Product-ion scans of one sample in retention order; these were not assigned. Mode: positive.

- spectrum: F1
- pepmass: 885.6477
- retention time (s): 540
#Peak m/z, Relative intensity
196.1324, 104
213.1592, 235
312.2278, 244
326.2433, 999
327.2463, 207
425.3119, 248
439.3260, 201
538.3950, 406
539.3962, 113
651.4811, 124
END

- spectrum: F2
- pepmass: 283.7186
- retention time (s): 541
#Peak m/z, Relative intensity
95.0833, 290
105.0311, 999
105.0678, 303
107.0838, 228
115.0520, 267
116.0542, 286
143.0494, 255
202.0768, 230
203.0829, 382
221.0950, 276
END

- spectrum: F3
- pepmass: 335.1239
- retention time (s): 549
#Peak m/z, Relative intensity
95.0839, 280
101.1060, 65
107.0826, 63
109.0996, 78
129.1007, 999
130.1039, 108
205.1357, 66
222.1596, 100
257.1979, 64
335.1250, 172
END

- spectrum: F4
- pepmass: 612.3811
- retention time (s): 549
#Peak m/z, Relative intensity
102.0653, 191
103.0736, 179
124.0798, 247
131.0878, 364
133.0845, 999
147.1003, 270
153.1005, 198
177.1120, 419
370.2343, 456
469.3013, 338
END

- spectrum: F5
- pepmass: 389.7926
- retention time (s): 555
#Peak m/z, Relative intensity
114.0897, 253
142.0851, 321
196.1328, 253
213.1590, 204
220.1674, 634
276.7092, 999
277.2111, 289
326.2433, 719
333.2512, 784
333.7523, 380
END

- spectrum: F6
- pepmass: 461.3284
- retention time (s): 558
#Peak m/z, Relative intensity
100.1105, 617
185.0789, 944
220.0871, 863
235.1098, 512
235.1784, 491
281.1153, 493
326.2435, 872
340.2582, 999
397.3036, 589
440.1437, 472
END

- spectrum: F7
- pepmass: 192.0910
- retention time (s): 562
#Peak m/z, Relative intensity
115.0526, 62
152.0613, 41
165.0694, 351
166.0735, 64
189.0697, 706
190.0766, 437
192.0919, 999
END

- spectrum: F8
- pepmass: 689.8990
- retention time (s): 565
#Peak m/z, Relative intensity
342.2383, 760
343.2422, 156
370.2336, 193
455.3228, 348
678.9098, 243
679.4107, 222
686.8937, 344
687.3949, 271
687.8940, 182
689.9005, 999
END

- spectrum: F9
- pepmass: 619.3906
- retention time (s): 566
#Peak m/z, Relative intensity
133.0848, 451
214.1431, 353
232.1289, 245
253.1548, 375
267.1699, 433
342.2384, 354
370.2329, 999
384.2476, 504
483.3182, 758
512.8240, 354
END

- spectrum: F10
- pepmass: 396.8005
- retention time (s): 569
#Peak m/z, Relative intensity
100.1101, 310
114.0901, 307
142.0852, 472
196.1323, 191
227.1749, 355
283.7182, 675
326.2434, 165
340.2593, 999
340.7615, 219
396.8007, 219
END

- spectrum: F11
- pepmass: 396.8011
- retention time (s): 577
#Peak m/z, Relative intensity
114.0900, 342
140.0660, 443
142.0851, 580
196.1338, 377
220.1671, 570
276.7096, 999
326.2434, 756
333.2519, 418
340.2610, 788
396.8003, 344
END

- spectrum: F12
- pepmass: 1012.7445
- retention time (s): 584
#Peak m/z, Relative intensity
196.1331, 125
326.2431, 999
327.2477, 205
340.2597, 177
439.3282, 568
440.3299, 213
453.3441, 112
552.4124, 581
553.4112, 198
696.9104, 133
END

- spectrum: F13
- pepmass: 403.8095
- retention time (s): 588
#Peak m/z, Relative intensity
100.1103, 599
142.0849, 778
188.0701, 399
227.1749, 713
234.1834, 309
283.7189, 554
290.7250, 348
340.2598, 999
347.2684, 540
403.8092, 490
END

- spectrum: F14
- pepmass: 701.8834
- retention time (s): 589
#Peak m/z, Relative intensity
100.1092, 159
187.1078, 328
267.1707, 375
342.2373, 196
384.2489, 160
696.9066, 146
697.4092, 999
697.9117, 726
698.4105, 315
701.8878, 909
END

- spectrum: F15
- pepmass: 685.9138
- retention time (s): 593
#Peak m/z, Relative intensity
267.1682, 349
326.2428, 263
357.1463, 999
370.2323, 390
384.2494, 608
483.3219, 228
497.3305, 269
579.3456, 217
678.9086, 238
685.9126, 314
END

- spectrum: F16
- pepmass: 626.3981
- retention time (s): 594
#Peak m/z, Relative intensity
186.1484, 175
196.1331, 150
214.1434, 211
267.1702, 798
285.1805, 515
356.2544, 361
384.2487, 999
385.2517, 224
497.3334, 520
519.8307, 161
END

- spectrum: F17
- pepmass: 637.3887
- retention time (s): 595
#Peak m/z, Relative intensity
133.0846, 999
177.1118, 441
196.1328, 303
214.1455, 430
267.1688, 704
285.1797, 353
340.2559, 375
356.2554, 491
357.1474, 494
384.2473, 678
END

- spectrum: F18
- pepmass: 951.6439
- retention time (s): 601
#Peak m/z, Relative intensity
129.1022, 172
326.2435, 218
378.2585, 447
400.2418, 343
608.3781, 999
609.3804, 470
649.9631, 163
755.5025, 198
777.5002, 269
778.4962, 203
END

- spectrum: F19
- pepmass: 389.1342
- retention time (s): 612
#Peak m/z, Relative intensity
115.0528, 392
192.0886, 486
203.0849, 408
204.0905, 642
219.0795, 513
220.0843, 898
232.0834, 426
265.0838, 447
266.0890, 999
294.0841, 422
END

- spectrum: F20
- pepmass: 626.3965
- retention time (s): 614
#Peak m/z, Relative intensity
196.1334, 133
267.1691, 261
285.1787, 245
349.1419, 999
350.1467, 201
356.2516, 300
384.2487, 414
497.3319, 186
622.4183, 214
626.4017, 145
END

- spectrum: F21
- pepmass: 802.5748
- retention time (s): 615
#Peak m/z, Relative intensity
196.1318, 131
326.2437, 227
340.2596, 98
342.2387, 999
343.2379, 119
378.2597, 178
453.3412, 100
455.3222, 450
568.4083, 300
681.4924, 129
END

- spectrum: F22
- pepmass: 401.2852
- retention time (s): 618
#Peak m/z, Relative intensity
296.2944, 999
297.2969, 156
401.2865, 193
END

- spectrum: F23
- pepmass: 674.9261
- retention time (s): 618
#Peak m/z, Relative intensity
196.1325, 441
267.1691, 583
285.1812, 300
326.2436, 468
384.2491, 999
385.2520, 311
439.3272, 278
497.3348, 595
568.8577, 260
674.9268, 290
END

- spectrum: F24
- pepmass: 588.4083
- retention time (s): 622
#Peak m/z, Relative intensity
129.1006, 131
157.0819, 126
303.0963, 142
306.2391, 455
307.2445, 167
371.1582, 137
455.1588, 999
456.1627, 471
457.1563, 335
588.4126, 509
END

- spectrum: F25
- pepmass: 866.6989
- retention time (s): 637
#Peak m/z, Relative intensity
196.1329, 124
213.1594, 118
326.2431, 999
327.2461, 193
439.3275, 517
440.3304, 126
552.4108, 197
553.4153, 70
665.4957, 76
END

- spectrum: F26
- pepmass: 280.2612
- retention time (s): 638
#Peak m/z, Relative intensity
149.0220, 557
191.0852, 419
192.0929, 790
193.0967, 134
202.0775, 115
203.0848, 238
204.0906, 106
205.1005, 169
220.0882, 999
221.0918, 146
END

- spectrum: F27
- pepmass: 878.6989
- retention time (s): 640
#Peak m/z, Relative intensity
196.1329, 202
213.1574, 120
326.2443, 999
327.2483, 174
354.2723, 195
402.2551, 227
439.3253, 377
440.3304, 115
538.3927, 115
552.4152, 423
END

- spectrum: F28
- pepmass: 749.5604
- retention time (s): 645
#Peak m/z, Relative intensity
193.1351, 126
320.2514, 158
321.2612, 154
326.2431, 154
352.2581, 168
380.2757, 845
381.2767, 266
392.2755, 999
393.2798, 244
455.3078, 170
END

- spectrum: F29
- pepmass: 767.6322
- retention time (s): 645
#Peak m/z, Relative intensity
185.1651, 55
196.1327, 142
213.1590, 139
326.2433, 999
327.2461, 167
439.3271, 451
440.3309, 134
552.4102, 209
553.4156, 55
END

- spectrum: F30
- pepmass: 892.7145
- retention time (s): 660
#Peak m/z, Relative intensity
185.1655, 45
196.1325, 115
213.1589, 117
326.2429, 999
327.2464, 219
439.3270, 497
440.3292, 159
552.4122, 190
553.4139, 74
665.4941, 91
END

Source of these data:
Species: Xenorhabdus
Instrument: impact
Preparation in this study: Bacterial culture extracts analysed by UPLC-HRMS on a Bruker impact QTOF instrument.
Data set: Xenorhabdus Photorhabdus GoetheUni
Repository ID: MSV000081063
